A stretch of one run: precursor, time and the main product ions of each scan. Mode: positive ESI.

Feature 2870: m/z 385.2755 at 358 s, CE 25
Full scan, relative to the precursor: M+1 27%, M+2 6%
```text
79.055 <77>
81.071 <100>
91.055 <40>
93.071 <78>
95.086 <83>
105.070 <40>
109.102 <42>
131.086 <40>
133.102 <41>
145.102 <39>
```

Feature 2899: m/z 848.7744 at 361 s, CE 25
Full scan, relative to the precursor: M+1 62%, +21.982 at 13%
```text
110.921 <18>
168.019 <15>
184.075 <46>
290.979 <16>
547.175 <16>
549.489 <92>
551.503 <22>
575.507 <100>
577.520 <84>
```

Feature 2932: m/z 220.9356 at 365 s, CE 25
```text
90.978 <100>
203.145 <3>
```

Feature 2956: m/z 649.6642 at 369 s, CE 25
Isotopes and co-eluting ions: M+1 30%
```text
110.917 <7>
230.140 <9>
312.327 <100>
321.315 <10>
338.343 <40>
```

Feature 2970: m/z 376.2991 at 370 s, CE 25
```text
376.320 <100>
```

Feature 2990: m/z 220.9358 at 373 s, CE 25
```text
90.978 <100>
```

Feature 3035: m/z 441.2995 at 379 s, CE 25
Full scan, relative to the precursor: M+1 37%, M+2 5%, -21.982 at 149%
```text
78.103 <2>
90.977 <7>
158.965 <4>
164.921 <3>
313.271 <3>
315.156 <5>
343.799 <3>
372.244 <3>
441.298 <100>
```

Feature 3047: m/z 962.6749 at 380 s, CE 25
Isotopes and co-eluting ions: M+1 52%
```text
121.830 <100>
135.942 <97>
524.599 <90>
736.114 <99>
962.677 <98>
```

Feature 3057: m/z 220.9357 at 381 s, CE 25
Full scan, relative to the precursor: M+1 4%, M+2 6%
```text
90.978 <100>
161.133 <3>
203.144 <3>
203.180 <3>
```

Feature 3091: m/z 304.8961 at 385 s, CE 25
```text
90.978 <100>
106.952 <5>
236.909 <8>
237.005 <6>
289.930 <5>
```

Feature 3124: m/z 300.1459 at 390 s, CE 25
```text
76.900 <2>
83.086 <2>
89.060 <3>
97.102 <2>
109.102 <2>
133.086 <2>
169.987 <4>
300.146 <100>
```

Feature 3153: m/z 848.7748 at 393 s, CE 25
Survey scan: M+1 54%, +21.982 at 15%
```text
109.102 <14>
127.123 <12>
184.075 <52>
197.205 <13>
204.100 <13>
263.908 <13>
549.490 <73>
551.497 <20>
575.503 <100>
577.522 <53>
```

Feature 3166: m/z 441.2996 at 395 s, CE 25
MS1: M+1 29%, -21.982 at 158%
```text
90.977 <10>
158.964 <7>
164.921 <5>
315.157 <6>
335.268 <3>
402.217 <3>
407.799 <3>
441.298 <100>
```

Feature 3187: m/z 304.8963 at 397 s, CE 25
```text
90.978 <100>
164.921 <6>
228.816 <8>
236.908 <8>
242.251 <5>
287.164 <6>
```

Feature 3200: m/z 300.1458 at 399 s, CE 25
```text
169.986 <3>
216.952 <2>
218.935 <2>
283.174 <2>
300.146 <100>
```

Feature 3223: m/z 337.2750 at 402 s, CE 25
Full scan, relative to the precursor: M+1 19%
```text
81.071 <35>
90.978 <36>
95.086 <41>
109.102 <29>
110.930 <22>
156.949 <19>
337.272 <100>
```

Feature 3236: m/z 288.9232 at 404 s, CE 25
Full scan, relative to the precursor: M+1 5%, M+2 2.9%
```text
90.978 <100>
220.935 <47>
```

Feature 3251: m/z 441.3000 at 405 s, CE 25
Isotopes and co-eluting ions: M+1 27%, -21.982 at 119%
```text
88.113 <3>
90.977 <9>
110.930 <4>
114.001 <3>
158.964 <5>
244.900 <3>
252.257 <3>
311.126 <3>
315.157 <7>
441.298 <100>
```

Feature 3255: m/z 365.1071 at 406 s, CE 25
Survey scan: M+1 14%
```text
90.977 <3>
100.011 <2>
156.088 <2>
164.921 <2>
203.053 <4>
305.086 <2>
306.766 <2>
365.105 <100>
```

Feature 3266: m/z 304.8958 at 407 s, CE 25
```text
90.977 <100>
106.952 <9>
111.118 <7>
147.909 <5>
164.922 <7>
228.821 <13>
236.906 <7>
237.126 <6>
```

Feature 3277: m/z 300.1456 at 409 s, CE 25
```text
95.087 <2>
110.913 <2>
169.987 <4>
228.273 <2>
246.231 <3>
264.239 <3>
265.179 <2>
300.145 <100>
```

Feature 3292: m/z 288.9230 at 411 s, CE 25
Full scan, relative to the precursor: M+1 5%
```text
90.977 <100>
220.935 <50>
```

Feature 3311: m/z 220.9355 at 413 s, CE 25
```text
90.978 <100>
```

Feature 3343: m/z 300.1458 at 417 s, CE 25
```text
83.048 <2>
83.086 <2>
89.061 <2>
95.086 <3>
110.918 <2>
169.986 <2>
232.199 <2>
265.180 <2>
300.145 <100>
```

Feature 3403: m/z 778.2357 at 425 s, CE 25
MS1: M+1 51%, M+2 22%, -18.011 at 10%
```text
184.074 <100>
223.064 <16>
285.011 <19>
299.062 <26>
301.061 <18>
355.071 <53>
356.072 <23>
357.070 <46>
359.030 <23>
361.028 <23>
```

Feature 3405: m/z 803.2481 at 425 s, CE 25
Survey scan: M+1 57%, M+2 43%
```text
86.097 <4>
184.074 <100>
```

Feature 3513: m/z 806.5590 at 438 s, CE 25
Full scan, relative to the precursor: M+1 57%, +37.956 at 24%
```text
86.097 <4>
184.074 <100>
222.090 <11>
341.124 <4>
354.132 <5>
550.352 <5>
```

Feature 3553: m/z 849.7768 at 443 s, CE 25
```text
132.113 <26>
184.074 <100>
386.164 <30>
532.063 <26>
550.278 <22>
575.504 <33>
576.504 <52>
578.517 <53>
```

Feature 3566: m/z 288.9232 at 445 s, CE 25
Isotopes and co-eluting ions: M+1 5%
```text
90.978 <100>
220.936 <49>
```

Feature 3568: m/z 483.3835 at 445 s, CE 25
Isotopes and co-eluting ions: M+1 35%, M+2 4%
```text
85.102 <1>
90.977 <1>
97.102 <2>
125.096 <1>
189.114 <1>
227.990 <2>
278.900 <1>
410.284 <1>
442.305 <1>
483.383 <100>
```

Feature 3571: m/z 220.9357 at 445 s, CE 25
```text
90.978 <100>
```

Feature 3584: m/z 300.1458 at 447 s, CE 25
```text
81.071 <2>
89.061 <2>
155.144 <2>
177.113 <2>
258.901 <2>
300.146 <100>
```

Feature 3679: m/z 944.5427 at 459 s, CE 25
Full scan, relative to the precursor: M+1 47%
```text
77.053 <3>
86.097 <15>
146.982 <17>
489.236 <3>
671.499 <4>
693.488 <100>
693.628 <4>
817.481 <43>
876.372 <4>
876.554 <52>
```

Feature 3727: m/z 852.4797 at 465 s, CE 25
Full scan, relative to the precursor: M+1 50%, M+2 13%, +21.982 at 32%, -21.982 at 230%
```text
85.047 <3>
437.205 <10>
509.204 <14>
765.447 <100>
852.476 <20>
```

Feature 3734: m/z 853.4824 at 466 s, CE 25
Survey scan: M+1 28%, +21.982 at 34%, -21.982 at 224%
```text
95.086 <5>
437.205 <8>
509.206 <8>
510.209 <8>
551.505 <17>
579.537 <35>
670.485 <5>
765.446 <10>
766.451 <100>
853.479 <21>
```

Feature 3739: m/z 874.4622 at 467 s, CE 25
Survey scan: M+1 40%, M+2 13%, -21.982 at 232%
```text
182.823 <4>
437.205 <30>
474.899 <4>
477.203 <5>
509.204 <12>
531.189 <6>
575.510 <6>
618.218 <6>
787.430 <100>
874.461 <100>
```

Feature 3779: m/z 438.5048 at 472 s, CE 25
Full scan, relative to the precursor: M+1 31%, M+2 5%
```text
89.060 <1>
133.086 <1>
239.149 <2>
438.505 <100>
```

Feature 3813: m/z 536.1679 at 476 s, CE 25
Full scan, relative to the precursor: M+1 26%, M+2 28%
```text
149.046 <7>
167.056 <22>
223.064 <5>
239.096 <8>
281.052 <10>
299.063 <100>
344.978 <12>
359.029 <13>
415.038 <30>
503.110 <9>
```

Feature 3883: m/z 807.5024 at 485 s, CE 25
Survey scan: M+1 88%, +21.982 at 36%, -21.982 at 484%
```text
86.097 <5>
120.967 <9>
125.000 <4>
184.074 <100>
185.078 <15>
207.999 <69>
209.003 <6>
313.275 <3>
600.509 <8>
622.492 <22>
```

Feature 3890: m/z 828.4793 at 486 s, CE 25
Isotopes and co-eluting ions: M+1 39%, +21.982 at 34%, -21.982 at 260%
```text
146.982 <7>
184.074 <5>
437.206 <8>
485.205 <15>
645.487 <17>
741.448 <100>
769.477 <8>
828.469 <17>
```

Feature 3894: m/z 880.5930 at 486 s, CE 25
```text
86.097 <6>
184.074 <100>
286.991 <46>
287.996 <9>
575.506 <46>
578.527 <8>
579.535 <29>
580.539 <8>
606.556 <7>
607.567 <13>
```

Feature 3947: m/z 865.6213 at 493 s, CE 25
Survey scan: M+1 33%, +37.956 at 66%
```text
86.097 <5>
184.074 <100>
185.077 <4>
806.573 <14>
807.573 <3>
```

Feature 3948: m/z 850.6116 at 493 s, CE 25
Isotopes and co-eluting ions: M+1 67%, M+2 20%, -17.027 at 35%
```text
86.097 <8>
184.074 <100>
355.072 <13>
359.029 <9>
371.104 <4>
502.329 <4>
551.498 <8>
577.521 <15>
763.423 <14>
806.570 <10>
```

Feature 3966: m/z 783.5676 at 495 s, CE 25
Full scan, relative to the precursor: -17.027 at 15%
```text
86.097 <6>
184.074 <100>
185.078 <34>
186.079 <23>
```

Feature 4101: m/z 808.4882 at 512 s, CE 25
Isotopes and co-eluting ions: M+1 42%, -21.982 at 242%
```text
86.097 <4>
167.981 <6>
184.074 <100>
185.078 <17>
186.079 <5>
207.999 <4>
463.224 <6>
528.248 <7>
623.506 <8>
808.487 <91>
```

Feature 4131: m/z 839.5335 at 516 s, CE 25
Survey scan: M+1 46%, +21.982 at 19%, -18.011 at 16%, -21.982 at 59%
```text
146.982 <3>
351.228 <4>
596.472 <5>
663.499 <100>
720.469 <3>
779.533 <5>
839.529 <22>
```

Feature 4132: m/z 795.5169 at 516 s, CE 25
```text
86.097 <7>
162.957 <7>
184.074 <100>
185.078 <12>
736.443 <7>
```

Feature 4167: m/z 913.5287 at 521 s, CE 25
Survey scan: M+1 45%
```text
86.097 <22>
146.983 <20>
623.500 <9>
645.488 <100>
646.489 <15>
653.540 <10>
769.482 <55>
786.452 <11>
828.556 <89>
845.524 <14>
```

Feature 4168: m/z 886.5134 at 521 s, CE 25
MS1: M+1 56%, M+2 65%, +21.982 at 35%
```text
86.097 <21>
146.982 <26>
184.075 <11>
550.331 <10>
623.506 <12>
645.488 <100>
646.492 <17>
769.480 <63>
828.556 <90>
829.555 <10>
```

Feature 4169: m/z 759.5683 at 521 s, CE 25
```text
86.097 <5>
184.074 <100>
185.078 <31>
186.079 <20>
299.063 <4>
300.063 <4>
759.573 <7>
```

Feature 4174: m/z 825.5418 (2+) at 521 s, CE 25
```text
86.097 <23>
478.331 <100>
550.332 <92>
551.506 <34>
623.507 <25>
697.426 <28>
825.547 <56>
844.519 <32>
1100.764 <20>
1172.761 <21>
```

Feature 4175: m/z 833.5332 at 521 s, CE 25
```text
86.097 <9>
125.000 <4>
184.074 <100>
185.078 <10>
478.331 <7>
550.331 <13>
```

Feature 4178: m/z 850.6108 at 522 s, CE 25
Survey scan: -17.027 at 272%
```text
86.097 <4>
184.074 <100>
551.507 <3>
577.523 <7>
806.574 <12>
```

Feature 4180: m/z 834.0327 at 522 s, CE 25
```text
86.097 <10>
125.001 <4>
184.074 <100>
185.078 <12>
478.332 <7>
550.332 <13>
```

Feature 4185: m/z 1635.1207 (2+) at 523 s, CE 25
```text
86.097 <17>
146.982 <13>
198.090 <6>
623.506 <7>
645.487 <77>
646.491 <16>
769.480 <60>
770.484 <14>
828.553 <100>
829.557 <25>
```

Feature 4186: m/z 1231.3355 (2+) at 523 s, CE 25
```text
86.097 <16>
146.982 <17>
623.507 <9>
645.488 <89>
646.492 <16>
769.481 <64>
770.484 <13>
828.554 <100>
829.558 <23>
1231.344 <4>
```

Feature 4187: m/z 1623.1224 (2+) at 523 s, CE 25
```text
86.097 <29>
184.074 <100>
198.090 <36>
478.331 <30>
550.331 <59>
645.488 <32>
769.480 <27>
806.573 <28>
828.553 <58>
1220.341 <24>
```

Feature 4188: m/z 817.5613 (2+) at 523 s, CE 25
```text
86.097 <14>
146.982 <8>
184.074 <100>
478.331 <15>
550.331 <30>
623.504 <7>
645.488 <39>
769.480 <24>
806.572 <16>
828.553 <33>
```

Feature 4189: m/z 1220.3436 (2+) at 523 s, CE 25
```text
86.097 <13>
184.074 <100>
478.331 <9>
550.331 <16>
645.488 <33>
769.481 <26>
806.573 <26>
828.554 <42>
829.556 <10>
1220.346 <8>
```

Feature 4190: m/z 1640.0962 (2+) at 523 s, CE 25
```text
86.097 <23>
184.074 <100>
198.090 <28>
478.331 <23>
550.331 <43>
551.335 <9>
806.573 <9>
1236.307 <23>
1236.810 <26>
1237.307 <10>
```

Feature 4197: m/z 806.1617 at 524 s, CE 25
```text
86.098 <4>
184.074 <100>
```

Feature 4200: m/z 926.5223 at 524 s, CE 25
```text
86.097 <22>
146.982 <25>
184.074 <30>
478.325 <5>
550.330 <5>
623.506 <79>
645.488 <100>
646.486 <9>
769.481 <71>
828.554 <83>
```

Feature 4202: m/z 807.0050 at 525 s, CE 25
```text
86.097 <4>
184.074 <100>
```

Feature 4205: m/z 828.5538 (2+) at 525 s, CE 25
```text
86.097 <13>
146.982 <18>
623.506 <10>
645.488 <100>
769.481 <64>
828.555 <65>
```

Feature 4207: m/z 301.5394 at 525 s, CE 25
```text
80.145 <39>
89.800 <31>
301.539 <100>
```

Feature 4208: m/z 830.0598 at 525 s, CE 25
```text
86.097 <16>
146.982 <31>
624.510 <11>
645.488 <16>
646.491 <100>
769.482 <5>
770.484 <49>
```

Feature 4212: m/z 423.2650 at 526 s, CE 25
```text
86.097 <15>
163.016 <5>
367.196 <100>
368.199 <22>
419.256 <9>
```

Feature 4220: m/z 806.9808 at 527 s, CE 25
```text
86.097 <5>
184.074 <100>
```

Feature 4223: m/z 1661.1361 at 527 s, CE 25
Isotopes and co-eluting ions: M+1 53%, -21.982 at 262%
```text
86.097 <38>
146.982 <40>
645.488 <99>
671.504 <100>
672.507 <18>
769.481 <57>
795.496 <56>
828.554 <89>
854.570 <84>
855.572 <18>
```

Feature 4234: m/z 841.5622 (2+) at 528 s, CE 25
```text
86.097 <32>
146.982 <44>
645.488 <100>
646.492 <22>
671.504 <96>
672.509 <29>
769.481 <64>
795.499 <58>
828.555 <63>
854.570 <60>
```

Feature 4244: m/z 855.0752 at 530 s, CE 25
```text
86.097 <15>
146.982 <27>
649.522 <10>
671.503 <100>
795.497 <42>
```

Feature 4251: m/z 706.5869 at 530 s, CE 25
```text
86.097 <4>
184.074 <100>
185.078 <8>
186.079 <7>
```

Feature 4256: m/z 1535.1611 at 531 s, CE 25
```text
86.097 <4>
184.074 <100>
832.589 <6>
```

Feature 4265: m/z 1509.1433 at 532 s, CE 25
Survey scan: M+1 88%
```text
86.097 <4>
184.074 <100>
703.577 <4>
806.572 <9>
```

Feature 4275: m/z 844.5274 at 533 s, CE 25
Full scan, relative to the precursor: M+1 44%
```text
86.097 <25>
162.956 <49>
184.074 <9>
252.269 <4>
264.269 <47>
502.503 <7>
520.510 <9>
623.505 <5>
661.463 <19>
785.454 <100>
```

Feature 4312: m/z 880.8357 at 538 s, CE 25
```text
95.086 <4>
465.238 <4>
509.207 <5>
578.524 <3>
579.536 <100>
580.539 <4>
607.568 <57>
697.520 <9>
793.478 <45>
821.511 <3>
```

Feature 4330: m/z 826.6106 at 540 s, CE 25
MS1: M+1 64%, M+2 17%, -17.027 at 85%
```text
86.097 <4>
184.074 <100>
552.506 <4>
782.575 <12>
```

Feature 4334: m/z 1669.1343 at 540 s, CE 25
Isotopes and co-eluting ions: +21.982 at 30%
```text
86.097 <3>
184.074 <100>
782.572 <17>
783.576 <3>
```

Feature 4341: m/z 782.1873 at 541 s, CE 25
```text
86.097 <6>
184.074 <100>
```

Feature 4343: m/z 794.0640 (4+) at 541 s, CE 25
```text
184.074 <100>
478.333 <6>
526.330 <11>
621.488 <24>
624.509 <19>
745.480 <19>
782.573 <24>
783.576 <9>
804.555 <41>
805.558 <11>
```

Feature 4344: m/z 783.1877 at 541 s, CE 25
```text
86.097 <4>
184.074 <100>
```

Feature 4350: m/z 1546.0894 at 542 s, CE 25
```text
184.074 <100>
782.571 <25>
```

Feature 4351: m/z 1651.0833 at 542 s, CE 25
```text
313.275 <3>
623.506 <100>
624.509 <20>
```

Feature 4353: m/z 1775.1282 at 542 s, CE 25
```text
81.071 <5>
91.055 <4>
95.086 <6>
109.102 <3>
119.086 <4>
203.180 <7>
269.227 <3>
341.306 <53>
627.537 <100>
628.540 <11>
```

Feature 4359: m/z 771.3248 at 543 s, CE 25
```text
86.097 <5>
184.074 <100>
185.077 <3>
```

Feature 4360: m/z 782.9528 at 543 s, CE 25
```text
86.097 <5>
184.074 <100>
```

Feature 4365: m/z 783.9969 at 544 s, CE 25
```text
86.097 <4>
184.074 <100>
185.077 <13>
```

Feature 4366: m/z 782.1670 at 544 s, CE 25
```text
86.097 <7>
184.074 <100>
329.370 <5>
661.739 <5>
```

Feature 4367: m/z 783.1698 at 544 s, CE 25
```text
86.097 <4>
184.074 <100>
```

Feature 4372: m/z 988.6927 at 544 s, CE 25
```text
102.129 <100>
```

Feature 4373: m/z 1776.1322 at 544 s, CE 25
```text
81.071 <7>
91.055 <6>
95.086 <8>
109.102 <5>
119.086 <6>
203.180 <9>
341.306 <68>
342.310 <20>
627.537 <100>
628.540 <80>
```

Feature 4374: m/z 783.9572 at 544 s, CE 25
```text
86.097 <5>
184.074 <100>
185.077 <14>
```

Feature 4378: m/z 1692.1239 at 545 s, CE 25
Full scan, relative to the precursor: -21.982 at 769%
```text
86.097 <14>
146.982 <23>
184.074 <13>
599.506 <8>
621.488 <100>
622.492 <15>
745.481 <59>
746.484 <8>
804.554 <99>
805.557 <17>
```

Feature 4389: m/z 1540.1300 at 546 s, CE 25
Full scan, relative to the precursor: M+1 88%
```text
86.097 <3>
184.074 <100>
758.571 <12>
782.572 <12>
1540.135 <3>
```

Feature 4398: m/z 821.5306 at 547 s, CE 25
```text
86.097 <6>
184.074 <100>
185.078 <9>
```

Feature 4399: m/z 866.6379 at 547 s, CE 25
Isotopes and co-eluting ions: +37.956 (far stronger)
```text
86.098 <11>
184.074 <100>
478.332 <12>
526.332 <14>
599.505 <5>
610.282 <8>
624.508 <7>
761.440 <5>
808.597 <9>
820.517 <14>
```

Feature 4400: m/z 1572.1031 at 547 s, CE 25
```text
86.097 <3>
184.074 <100>
782.572 <14>
783.575 <3>
808.590 <6>
```

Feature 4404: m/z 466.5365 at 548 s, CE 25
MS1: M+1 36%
```text
116.629 <1>
466.537 <100>
```

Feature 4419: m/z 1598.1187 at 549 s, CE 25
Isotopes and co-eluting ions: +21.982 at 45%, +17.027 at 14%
```text
86.097 <4>
184.074 <100>
808.590 <24>
```

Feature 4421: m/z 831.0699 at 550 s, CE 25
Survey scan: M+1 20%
```text
86.097 <17>
146.982 <35>
339.291 <6>
489.240 <4>
625.522 <8>
647.503 <100>
771.496 <41>
```

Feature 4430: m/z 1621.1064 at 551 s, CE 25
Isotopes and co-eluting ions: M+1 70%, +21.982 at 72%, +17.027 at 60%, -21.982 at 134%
```text
86.097 <8>
146.982 <5>
184.074 <100>
185.078 <5>
647.504 <14>
771.495 <8>
808.590 <13>
809.595 <4>
830.570 <16>
831.574 <5>
```

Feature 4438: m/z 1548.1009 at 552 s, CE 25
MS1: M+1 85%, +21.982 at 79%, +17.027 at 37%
```text
86.097 <8>
184.074 <100>
198.090 <6>
478.331 <5>
502.331 <10>
758.573 <21>
```

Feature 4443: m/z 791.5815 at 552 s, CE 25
```text
81.071 <5>
91.055 <4>
93.071 <4>
95.087 <5>
121.102 <4>
184.074 <55>
185.077 <7>
502.329 <4>
649.524 <7>
650.525 <100>
```

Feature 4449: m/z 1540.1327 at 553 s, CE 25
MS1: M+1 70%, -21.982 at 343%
```text
86.097 <16>
146.982 <25>
184.074 <100>
597.488 <24>
598.491 <20>
721.480 <18>
722.484 <16>
780.554 <34>
781.557 <34>
782.568 <16>
```

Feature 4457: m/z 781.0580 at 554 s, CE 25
```text
86.097 <23>
146.982 <80>
465.240 <5>
575.505 <30>
597.487 <100>
721.480 <55>
```

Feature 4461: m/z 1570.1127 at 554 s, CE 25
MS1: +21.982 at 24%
```text
86.097 <4>
184.074 <100>
185.077 <3>
758.572 <17>
759.576 <6>
```

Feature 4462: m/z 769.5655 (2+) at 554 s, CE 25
```text
86.097 <11>
146.982 <16>
184.074 <100>
478.330 <9>
502.330 <21>
597.487 <26>
600.509 <14>
721.477 <19>
758.575 <17>
780.554 <33>
```

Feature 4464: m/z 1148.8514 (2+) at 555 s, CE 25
```text
86.097 <11>
146.982 <11>
184.074 <100>
502.331 <13>
575.506 <7>
597.488 <21>
721.481 <21>
758.573 <27>
780.554 <48>
781.557 <11>
```

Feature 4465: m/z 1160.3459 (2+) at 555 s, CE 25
```text
86.097 <15>
146.982 <35>
575.505 <12>
597.487 <54>
598.491 <21>
721.480 <48>
722.484 <21>
780.553 <100>
781.557 <48>
782.559 <6>
```

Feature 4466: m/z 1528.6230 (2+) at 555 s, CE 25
```text
86.097 <33>
184.074 <100>
198.090 <55>
478.331 <31>
502.331 <81>
503.334 <22>
780.550 <42>
781.554 <25>
1148.843 <31>
1149.335 <23>
```

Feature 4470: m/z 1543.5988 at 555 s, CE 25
```text
86.097 <10>
184.074 <100>
185.077 <8>
198.090 <9>
478.331 <6>
502.331 <14>
758.572 <6>
759.575 <6>
784.585 <6>
1164.317 <7>
```

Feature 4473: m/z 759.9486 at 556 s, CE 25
```text
86.097 <4>
184.074 <100>
185.077 <14>
```

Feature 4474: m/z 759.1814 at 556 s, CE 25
```text
86.097 <5>
184.074 <100>
```

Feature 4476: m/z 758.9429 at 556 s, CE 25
```text
86.097 <4>
184.074 <100>
```

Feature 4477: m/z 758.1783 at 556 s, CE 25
```text
86.098 <7>
125.002 <7>
184.074 <100>
279.332 <6>
601.094 <7>
676.068 <7>
```

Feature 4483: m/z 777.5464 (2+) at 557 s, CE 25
```text
86.097 <20>
478.331 <86>
502.332 <100>
575.506 <38>
637.423 <14>
649.427 <35>
777.546 <86>
796.522 <34>
1052.758 <27>
1076.767 <19>
```

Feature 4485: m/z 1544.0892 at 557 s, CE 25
```text
86.097 <7>
184.074 <100>
185.077 <8>
198.090 <5>
502.331 <5>
758.573 <5>
759.576 <5>
784.588 <5>
785.591 <5>
```

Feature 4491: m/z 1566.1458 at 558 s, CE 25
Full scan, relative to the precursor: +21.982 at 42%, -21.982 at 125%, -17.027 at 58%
```text
86.097 <17>
146.982 <23>
184.074 <100>
597.488 <14>
623.504 <10>
721.481 <11>
780.555 <20>
781.558 <17>
806.571 <15>
807.573 <16>
```

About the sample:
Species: Mus musculus
Instrument: Thermo Q Exactive Plus Orbitrap
Sample: treatment: high-fat diet; time: 16 weeks; material: liver; genotype: wild type; method: positive mode, reversed phase C18; chromatography: Reversed phase; ACQUITY UPLC CSH C18 (100 x 2.1mm,1.7um)
Study: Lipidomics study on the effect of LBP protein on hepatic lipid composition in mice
